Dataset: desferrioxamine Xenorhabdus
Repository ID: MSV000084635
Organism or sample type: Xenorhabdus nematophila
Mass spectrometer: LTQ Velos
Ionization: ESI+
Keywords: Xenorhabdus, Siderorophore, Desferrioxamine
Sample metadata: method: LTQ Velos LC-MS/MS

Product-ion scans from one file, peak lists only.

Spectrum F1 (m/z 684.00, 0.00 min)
229.9843 53
243.0373 4
342.1169 5
356.1279 17
427.1436 19
455.1201 100
455.7230 4

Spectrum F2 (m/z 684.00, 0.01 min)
229.9845 53
243.0373 4
342.1169 4
356.1274 17
427.1434 19
455.1205 100
455.7267 4

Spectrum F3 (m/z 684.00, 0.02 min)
229.9852 53
342.1170 5
356.1271 17
427.1287 18
455.1214 100
455.7268 4

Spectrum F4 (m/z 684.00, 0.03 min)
229.9859 53
342.1176 4
356.1281 17
427.1321 18
455.1231 100
455.7314 4

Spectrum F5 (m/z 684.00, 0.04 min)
229.9859 52
342.1160 4
356.1277 17
427.1331 18
455.1235 100
455.7304 4

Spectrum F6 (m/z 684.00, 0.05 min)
229.9915 49
342.1250 4
356.1469 16
427.1604 17
455.1562 100

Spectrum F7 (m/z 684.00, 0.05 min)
229.9922 49
342.1260 4
356.1473 16
427.1594 17
455.1564 100

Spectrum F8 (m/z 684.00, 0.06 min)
229.9928 49
342.1268 4
356.1433 16
427.1594 17
455.1566 100

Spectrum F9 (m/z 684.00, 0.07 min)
229.9929 51
243.0296 4
342.1252 5
356.1286 17
427.1527 18
455.1438 100
552.1179 4

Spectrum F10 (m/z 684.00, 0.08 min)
229.9945 51
243.0285 4
342.1206 5
356.1130 17
427.1527 18
455.1446 100
552.1182 4

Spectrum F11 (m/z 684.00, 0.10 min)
229.9943 50
243.0283 4
342.1203 5
356.1130 17
427.1526 18
455.1448 100
552.1182 4

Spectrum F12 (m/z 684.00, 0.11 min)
229.9940 50
243.0281 4
342.1203 5
356.1130 17
427.1519 18
455.1448 100
552.1179 4

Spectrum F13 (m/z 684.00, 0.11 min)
229.9913 50
243.0246 4
342.1216 5
356.1295 17
427.1584 19
455.1386 100

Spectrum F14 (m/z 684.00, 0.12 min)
229.9922 50
243.0247 4
342.1212 5
356.1295 17
427.1525 19
455.1390 100

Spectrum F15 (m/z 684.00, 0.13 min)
229.9928 50
243.0254 4
342.1163 4
356.1294 17
427.1511 19
455.1391 100

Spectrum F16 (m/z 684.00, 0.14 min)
229.9926 50
243.0251 4
342.1168 4
356.1273 17
427.1574 19
455.1391 100

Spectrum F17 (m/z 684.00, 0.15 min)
229.9918 50
243.0279 4
342.1166 4
356.1130 16
427.1550 19
455.1413 100

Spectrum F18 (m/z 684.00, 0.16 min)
229.9937 51
342.1120 5
356.1288 17
427.1512 19
455.1377 100

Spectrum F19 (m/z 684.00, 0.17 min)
229.9936 51
342.1112 5
356.1286 17
427.1535 18
455.1377 100

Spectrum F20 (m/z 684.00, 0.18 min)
229.9949 51
342.1115 4
356.1294 17
427.1566 18
455.1410 100

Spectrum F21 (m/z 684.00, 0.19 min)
229.9949 51
342.1118 4
356.1134 16
427.1583 18
455.1420 100

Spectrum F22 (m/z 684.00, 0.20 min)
229.9950 51
342.1098 4
356.1133 16
427.1562 18
455.1422 100

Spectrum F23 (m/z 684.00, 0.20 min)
229.9953 51
342.1095 4
356.1136 16
427.1564 18
455.1425 100

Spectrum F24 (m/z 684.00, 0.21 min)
229.9951 51
329.1129 4
342.1143 4
356.1187 16
427.1678 18
455.1522 100

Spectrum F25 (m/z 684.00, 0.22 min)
229.9947 51
329.1122 4
342.1148 4
356.1189 16
427.1675 18
455.1513 100

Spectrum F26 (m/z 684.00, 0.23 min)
230.0015 51
342.1134 4
356.1299 17
427.1701 18
455.1493 100

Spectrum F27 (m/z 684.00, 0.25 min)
229.9999 51
342.1167 4
356.1149 16
427.1731 18
455.1469 100

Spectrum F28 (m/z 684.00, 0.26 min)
229.9926 50
342.1014 4
356.1141 17
427.1640 18
455.1428 100

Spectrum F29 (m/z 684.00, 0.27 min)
229.9932 51
342.1013 4
356.1224 17
427.1516 18
455.1385 100

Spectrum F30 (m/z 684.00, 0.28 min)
229.9954 51
342.1157 4
356.1224 17
427.1523 18
455.1372 100

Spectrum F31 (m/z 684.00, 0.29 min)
229.9955 51
342.1154 4
356.1224 17
427.1523 18
455.1373 100

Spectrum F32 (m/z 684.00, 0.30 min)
229.9954 51
342.1154 4
356.1224 17
427.1523 18
455.1375 100

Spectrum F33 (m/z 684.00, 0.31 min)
229.9953 51
342.1157 4
356.1224 17
427.1524 18
455.1375 100

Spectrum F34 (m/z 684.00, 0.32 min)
229.9954 51
342.1147 4
356.1230 17
427.1520 18
455.1373 100

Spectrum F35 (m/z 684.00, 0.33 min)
229.9955 51
342.1150 4
356.1232 17
427.1588 18
455.1371 100

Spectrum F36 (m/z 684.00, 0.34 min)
229.9943 51
342.1054 4
356.1218 17
427.1579 18
455.1370 100

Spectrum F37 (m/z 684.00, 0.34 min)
229.9943 51
342.1060 4
356.1210 17
427.1573 18
455.1367 100

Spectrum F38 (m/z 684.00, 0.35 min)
229.9953 51
342.1163 4
356.1229 17
427.1571 18
455.1373 100

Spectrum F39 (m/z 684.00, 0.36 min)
229.9947 51
342.1169 4
356.1220 17
427.1603 18
455.1377 100

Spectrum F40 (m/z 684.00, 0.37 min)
229.9960 50
342.1163 4
356.1212 17
427.1605 18
455.1389 100

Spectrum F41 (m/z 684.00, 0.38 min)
229.9956 51
342.1150 4
356.1196 17
427.1553 18
455.1389 100

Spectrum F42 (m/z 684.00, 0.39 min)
229.9955 51
342.1121 4
356.1191 17
427.1563 18
455.1390 100

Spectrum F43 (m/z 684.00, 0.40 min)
229.9959 51
342.1142 4
356.1186 17
427.1557 18
455.1396 100
552.1080 4

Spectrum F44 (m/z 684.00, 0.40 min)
229.9961 51
356.1181 17
427.1551 18
455.1402 100

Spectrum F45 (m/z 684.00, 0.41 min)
229.9969 50
342.1152 4
356.1196 17
427.1495 18
455.1404 100

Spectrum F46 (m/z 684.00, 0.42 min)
229.9963 50
356.1207 16
427.1555 18
455.1396 100

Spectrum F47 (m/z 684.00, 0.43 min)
229.9974 50
342.1156 4
356.1207 17
427.1512 18
455.1404 100

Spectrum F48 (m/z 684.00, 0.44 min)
229.9984 50
342.1105 4
356.1202 17
427.1501 18
455.1407 100

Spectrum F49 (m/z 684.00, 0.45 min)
229.9986 50
243.0216 4
342.1249 5
356.1271 17
427.1561 18
455.1493 100

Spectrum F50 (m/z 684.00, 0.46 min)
229.9980 50
243.0214 4
342.1256 5
356.1272 17
427.1553 18
455.1490 100

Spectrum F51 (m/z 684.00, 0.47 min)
229.9976 50
243.0216 4
342.1280 5
356.1284 17
427.1568 18
455.1494 100

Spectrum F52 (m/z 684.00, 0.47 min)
229.9974 50
243.0218 4
342.1297 5
356.1281 17
427.1564 18
455.1496 100

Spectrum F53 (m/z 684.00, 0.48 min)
229.9975 50
243.0213 4
342.1296 5
356.1284 17
427.1567 18
455.1493 100

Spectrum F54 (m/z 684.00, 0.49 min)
229.9981 49
342.1281 5
356.1284 16
427.1523 18
455.1484 100

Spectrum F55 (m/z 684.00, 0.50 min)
229.9982 50
342.1334 5
356.1276 17
427.1371 17
455.1486 100

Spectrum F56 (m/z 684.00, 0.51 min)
230.0002 51
243.0206 4
342.1312 4
356.1229 17
427.1490 17
455.1399 100

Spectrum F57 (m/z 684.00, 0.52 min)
230.0006 51
243.0203 4
342.1302 4
356.1230 17
427.1495 18
455.1398 100

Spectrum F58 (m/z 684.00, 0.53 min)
230.0000 51
243.0228 4
342.1214 4
356.1215 18
427.1479 18
455.1380 100

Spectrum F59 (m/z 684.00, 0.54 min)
229.9994 51
243.0173 4
342.1212 4
356.1194 18
427.1466 18
455.1361 100

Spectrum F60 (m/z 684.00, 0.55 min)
230.0002 51
243.0203 4
342.1229 4
356.1282 18
427.1526 18
455.1422 100
